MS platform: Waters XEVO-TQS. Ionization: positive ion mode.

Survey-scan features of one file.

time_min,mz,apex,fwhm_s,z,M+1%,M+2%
4.85,761.707,1.3e8,16,-,-,-
4.85,516.106,1.3e8,19,-,-,-
4.85,679.586,1.3e8,16,-,-,-
4.85,761.643,1.3e8,16,-,-,-
4.85,433.530,1.3e8,16,-,-,-
4.85,843.955,1.3e8,13,-,-,-
4.85,760.107,1.3e8,22,-,-,-
4.85,351.208,1.3e8,16,-,-,-
4.85,270.162,1.3e8,16,-,-,-
4.85,679.650,1.2e8,16,-,-,-
4.85,679.714,1.2e8,16,-,-,-
4.85,597.591,1.2e8,16,-,-,-
4.85,597.655,1.2e8,16,-,-,-
4.85,516.170,1.2e8,19,-,-,-
4.85,679.842,1.2e8,16,-,-,-
4.85,761.771,1.2e8,16,-,-,-
4.85,679.906,1.2e8,16,-,-,-
4.85,679.778,1.1e8,16,-,-,-
4.85,761.899,1.1e8,16,-,-,-
4.85,433.594,1.1e8,16,-,-,-
4.85,597.719,1.1e8,16,-,-,-
4.85,597.783,1.1e8,16,-,-,-
4.85,761.835,1.1e8,16,-,-,-
4.85,597.847,1.1e8,16,-,-,-
4.85,596.183,1.1e8,16,-,-,-
4.85,597.911,1.1e8,16,-,-,-
4.85,679.970,1.1e8,16,-,-,-
4.85,433.850,1.1e8,16,-,-,-
4.85,433.658,1.0e8,16,-,-,-
4.85,433.978,1.0e8,16,-,-,-
4.85,844.083,1.0e8,13,-,-,-
4.85,762.027,1.0e8,16,-,-,-
4.85,516.234,1.0e8,19,-,-,-
4.85,761.963,1.0e8,16,-,-,-
4.85,433.786,1.0e8,16,-,-,-
4.85,433.914,1.0e8,16,-,-,-
4.85,434.042,1.0e8,16,-,-,-
4.85,597.975,1.0e8,16,-,-,-
4.85,844.147,1.0e8,13,-,-,-
4.85,598.039,9.9e7,16,-,-,-
4.85,678.114,9.8e7,16,-,-,-
4.85,433.722,9.6e7,16,-,-,-
4.85,842.035,9.6e7,16,-,-,-
4.85,680.034,9.5e7,16,-,-,-
4.85,351.272,9.4e7,16,-,-,-
4.85,801.839,9.2e7,13,-,-,-
4.85,598.103,9.2e7,13,-,-,-
4.85,434.106,9.2e7,16,-,-,-
4.85,801.775,9.1e7,13,-,-,-
4.85,801.903,8.9e7,13,-,-,-
4.85,801.967,8.8e7,13,-,-,-
4.85,844.211,8.7e7,13,-,-,-
4.85,432.250,8.5e7,16,-,-,-
4.85,801.711,8.4e7,13,-,-,-
4.85,762.091,8.4e7,16,-,-,-
4.85,434.170,8.4e7,16,-,-,-
4.85,802.031,8.3e7,13,-,-,-
4.85,801.647,8.3e7,13,-,-,-
4.85,270.290,8.2e7,16,-,-,-
4.85,516.298,8.2e7,19,-,-,-
4.85,680.098,8.1e7,13,-,-,-
4.85,762.155,7.7e7,13,-,-,-
4.85,802.095,7.7e7,13,-,-,-
4.85,598.167,7.6e7,16,-,-,-
4.85,802.159,7.5e7,13,-,-,-
4.85,680.162,7.4e7,13,-,-,-
4.85,844.275,7.3e7,13,-,-,-
4.85,801.583,7.2e7,13,-,-,-
4.85,801.519,7.0e7,13,-,-,-
4.85,516.362,7.0e7,19,-,-,-
4.85,801.455,6.8e7,13,-,-,-
4.85,434.234,6.7e7,16,-,-,-
4.85,598.231,6.7e7,13,-,-,-
4.85,680.226,6.3e7,13,-,-,-
4.85,760.043,6.3e7,19,-,-,-
4.85,762.219,6.2e7,13,-,-,-
4.85,801.391,6.2e7,13,-,-,-
4.85,680.290,5.9e7,13,-,-,-
4.85,802.223,5.8e7,13,-,-,-
4.85,350.375,5.3e7,16,-,-,-
4.85,270.354,5.3e7,13,-,-,-
4.85,434.298,5.2e7,13,-,-,-
4.85,598.295,5.1e7,13,-,-,-
4.85,801.327,5.1e7,13,-,-,-
4.85,762.283,5.0e7,13,-,-,-
4.85,516.426,4.9e7,22,-,-,-
4.85,516.490,4.7e7,22,-,-,-
4.85,596.119,4.7e7,16,-,-,-
4.85,516.618,4.5e7,16,-,-,-
4.85,516.746,4.3e7,16,-,-,-
4.85,516.554,4.1e7,22,-,-,-
4.85,516.682,3.9e7,16,-,-,-
4.85,598.743,3.1e7,16,-,-,-
4.85,759.979,2.2e7,16,-,-,-
4.90,268.370,1.2e8,22,-,-,-
4.96,568.018,3.4e7,19,-,-,-
5.01,538.830,6.7e7,13,-,-,-
5.01,538.894,6.4e7,13,-,-,-
5.01,539.022,6.1e7,13,-,-,-
5.01,538.766,6.0e7,13,-,-,-
